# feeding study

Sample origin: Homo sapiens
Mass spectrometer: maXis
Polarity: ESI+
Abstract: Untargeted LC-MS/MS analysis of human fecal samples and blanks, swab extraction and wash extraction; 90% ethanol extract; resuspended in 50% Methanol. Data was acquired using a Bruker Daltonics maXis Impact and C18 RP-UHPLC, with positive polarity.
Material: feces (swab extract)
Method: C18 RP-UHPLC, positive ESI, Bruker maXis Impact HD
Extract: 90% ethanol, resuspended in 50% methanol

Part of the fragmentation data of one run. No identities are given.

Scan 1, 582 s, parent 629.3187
Mass	123.043	137.058	179.069	181.085	195.100	197.080	209.080	237.112	251.124	255.123	267.123	295.153	311.148	313.166	323.146	325.167	329.161	341.159
I(rel)	83	43	32	47	42	60	42	43	29	55	32	33	44	38	39	39	100	52

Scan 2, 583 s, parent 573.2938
Mass	123.042	123.081	137.058	181.086	183.063	195.100	197.081	211.095	237.111	251.126	255.124	269.140	311.149	313.164	325.169	329.158	571.310	571.475
I(rel)	53	35	38	80	42	64	63	31	31	41	59	33	49	36	31	100	37	93

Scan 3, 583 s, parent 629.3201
Mass	123.043	137.060	181.085	183.065	195.102	197.081	209.080	237.111	251.129	255.122	267.125	325.164	327.145	329.158	341.161	369.196	385.182	627.500
I(rel)	67	58	83	34	57	52	60	50	31	61	37	56	33	100	43	35	34	35

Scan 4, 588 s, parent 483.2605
Mass	123.043	123.081	137.059	163.076	177.089	179.070	179.105	181.085	193.086	195.101	209.078	223.095	235.135	237.112	251.129	295.156	351.182	481.243
I(rel)	100	71	47	39	37	38	51	99	56	58	63	50	54	53	42	56	38	36

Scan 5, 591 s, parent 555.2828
Mass	123.043	123.082	137.059	181.084	193.086	195.101	197.080	209.080	223.096	237.114	251.128	255.124	267.123	295.117	295.153	309.135	551.639	552.641
I(rel)	100	38	58	59	31	64	31	59	32	52	35	41	30	39	50	32	32	68

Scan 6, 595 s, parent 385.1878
Mass	95.049	95.087	109.101	121.065	123.043	123.082	137.058	137.099	139.076	179.107	181.086	183.063	195.101	197.081	223.094	237.112	253.107	255.122
I(rel)	19	18	16	27	82	18	26	25	19	16	48	47	21	15	21	25	15	100

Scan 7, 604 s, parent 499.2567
Mass	121.065	123.043	123.082	137.059	177.091	179.070	179.107	181.086	183.065	193.087	195.102	197.080	209.081	211.096	223.096	237.112	255.121	295.155
I(rel)	25	100	33	35	22	33	34	62	26	22	36	33	31	24	25	49	56	43

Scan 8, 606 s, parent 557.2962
Mass	123.043	123.081	137.058	137.098	179.068	181.085	195.101	197.081	209.079	223.095	235.133	237.112	251.128	255.123	267.125	295.156	311.148	557.302
I(rel)	100	63	62	35	34	81	71	54	56	45	40	66	45	36	42	47	43	38

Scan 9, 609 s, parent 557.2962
Mass	123.043	123.082	137.058	181.086	193.085	195.100	197.080	209.080	235.132	237.113	251.127	253.107	255.122	295.154	309.170	311.153	313.163	329.161
I(rel)	100	41	66	52	37	50	57	61	31	60	39	35	47	41	34	40	38	32

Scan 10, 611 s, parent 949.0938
Mass	123.044	133.088	137.058	144.078	149.098	166.093	177.115	188.104	195.101	197.080	209.080	249.113	253.106	255.122	557.425	946.108	946.611	949.093
I(rel)	5	3	2	2	3	2	2	2	3	3	3	2	2	2	5	2	2	100

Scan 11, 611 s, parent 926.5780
Mass	89.062	99.046	123.043	123.080	133.088	144.079	149.096	166.093	177.114	197.084	209.081	255.125	513.402	557.428	558.424	924.091	924.625	926.579
I(rel)	1	2	2	2	4	2	3	2	2	2	2	2	3	4	2	2	1	100

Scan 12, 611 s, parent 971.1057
Mass	97.067	123.042	123.082	133.087	137.059	144.079	165.093	181.087	195.102	197.081	209.081	253.107	255.123	293.137	311.148	385.185	485.247	971.105
I(rel)	5	4	4	6	5	4	4	5	6	9	4	5	5	6	4	4	4	100

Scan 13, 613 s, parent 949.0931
Mass	123.044	123.082	133.087	181.087	195.100	197.081	209.079	253.107	255.123	271.114	295.154	309.133	517.266	557.427	861.040	904.569	947.536	949.092
I(rel)	10	9	5	8	7	11	10	6	5	8	7	5	6	6	7	5	5	100

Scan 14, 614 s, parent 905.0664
Mass	99.046	123.043	133.087	137.058	144.078	149.097	166.092	188.105	209.082	237.112	255.122	267.125	293.139	513.398	557.425	558.435	902.596	905.067
I(rel)	2	2	2	2	3	3	2	2	2	2	2	2	2	2	3	2	2	100

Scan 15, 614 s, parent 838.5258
Mass	89.061	99.045	123.043	133.087	144.078	149.098	166.092	177.115	188.106	197.082	249.114	293.143	513.396	514.402	557.426	558.431	836.541	838.523
I(rel)	2	2	1	4	2	4	2	2	1	1	2	2	4	1	4	2	1	100

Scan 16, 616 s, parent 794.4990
Mass	89.061	99.046	123.043	133.088	144.078	149.098	166.092	177.114	181.086	197.081	209.080	249.115	293.143	513.400	514.400	557.425	558.430	794.498
I(rel)	1	1	2	3	1	4	1	2	2	1	1	2	2	3	1	4	1	100

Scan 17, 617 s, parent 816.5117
Mass	89.061	99.044	123.043	133.087	144.079	149.098	166.092	177.114	188.106	249.116	255.122	293.141	513.401	514.404	557.426	558.430	814.534	816.511
I(rel)	1	1	1	3	2	4	2	2	1	1	1	2	2	1	2	1	1	100

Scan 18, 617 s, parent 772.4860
Mass	89.060	99.046	123.043	133.087	137.059	144.079	149.098	166.092	177.114	188.105	209.081	249.115	293.142	513.397	514.401	557.427	558.430	772.484
I(rel)	1	1	1	3	1	2	5	2	3	1	1	2	2	3	1	3	1	100

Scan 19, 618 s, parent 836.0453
Mass	123.043	123.083	133.088	137.059	144.078	149.098	166.092	177.115	237.114	249.113	253.106	255.124	293.143	443.232	513.401	557.427	558.428	750.973
I(rel)	91	48	81	74	51	97	48	56	59	47	49	70	54	45	63	100	45	57

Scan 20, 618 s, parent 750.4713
Mass	89.061	99.046	123.042	133.087	144.078	149.098	166.092	177.114	188.106	249.115	255.123	293.141	329.160	513.397	514.403	557.427	558.431	750.471
I(rel)	1	1	1	2	1	4	2	1	1	2	1	2	1	2	1	2	1	100

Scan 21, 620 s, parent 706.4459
Mass	99.045	123.044	133.088	137.060	149.098	177.113	181.086	195.100	197.081	249.115	255.123	293.141	295.156	329.161	399.201	513.402	557.428	706.445
I(rel)	2	4	3	2	5	2	2	1	1	2	2	3	1	3	1	2	2	100

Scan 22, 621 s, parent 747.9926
Mass	99.045	123.043	133.088	144.079	149.098	166.092	177.112	181.084	197.079	209.081	249.115	255.123	293.140	329.158	385.188	443.228	513.400	557.427
I(rel)	34	44	48	40	100	58	35	42	43	39	60	45	66	41	35	35	43	49

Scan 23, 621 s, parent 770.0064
Mass	123.043	123.081	137.059	149.099	177.114	195.102	197.081	209.081	223.096	237.113	255.124	267.125	293.142	295.155	385.188	425.221	513.405	557.427
I(rel)	100	42	62	52	52	64	66	88	42	51	53	46	70	44	44	43	45	51

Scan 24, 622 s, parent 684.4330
Mass	123.044	133.087	137.059	149.098	179.071	181.086	193.087	197.082	209.081	223.095	237.112	249.116	255.124	293.141	329.161	381.190	513.249	684.432
I(rel)	3	3	3	4	2	2	3	3	3	2	3	2	3	3	3	3	2	100

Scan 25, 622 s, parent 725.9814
Mass	123.043	133.087	137.060	149.098	181.085	193.085	195.102	197.083	209.082	211.098	223.097	237.113	255.122	267.125	293.143	295.157	329.161	369.193
I(rel)	100	46	49	53	62	53	52	62	79	46	48	76	70	52	65	45	44	52

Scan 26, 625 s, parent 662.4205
Mass	123.043	123.082	137.058	179.109	181.087	183.064	193.086	197.081	209.082	237.114	255.125	267.122	295.155	329.159	341.162	387.206	659.541	662.419
I(rel)	18	12	12	9	12	9	9	17	17	8	14	9	10	19	9	8	10	100

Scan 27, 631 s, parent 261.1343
Mass	95.088	97.067	99.048	109.065	111.046	111.084	119.085	121.099	123.082	131.087	135.081	137.096	139.076	163.112	177.128	183.102	259.117	261.136
I(rel)	4	6	5	6	7	5	10	4	24	5	8	5	5	8	8	8	29	100

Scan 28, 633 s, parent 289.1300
Mass	97.065	99.081	109.064	109.104	111.044	113.059	119.088	121.105	123.082	123.116	124.084	135.084	137.096	139.078	147.089	149.102	287.116	289.129
I(rel)	7	5	9	7	6	5	11	13	11	7	6	7	7	7	5	6	8	100

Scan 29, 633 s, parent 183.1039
Mass	91.057	94.078	95.088	105.069	107.050	108.060	116.978	119.087	121.068	121.106	123.082	124.082	126.968	130.078	153.073
I(rel)	13	5	8	14	11	8	8	7	5	7	100	6	8	7	5

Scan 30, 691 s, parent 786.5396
Mass	123.043	124.088	125.091	181.086	197.079	237.112	255.122	387.201	439.210	495.269	496.275	551.332	552.339	607.396	608.400	663.459	664.461	665.466
I(rel)	5	100	7	6	5	5	4	5	6	19	13	46	19	47	20	36	18	4
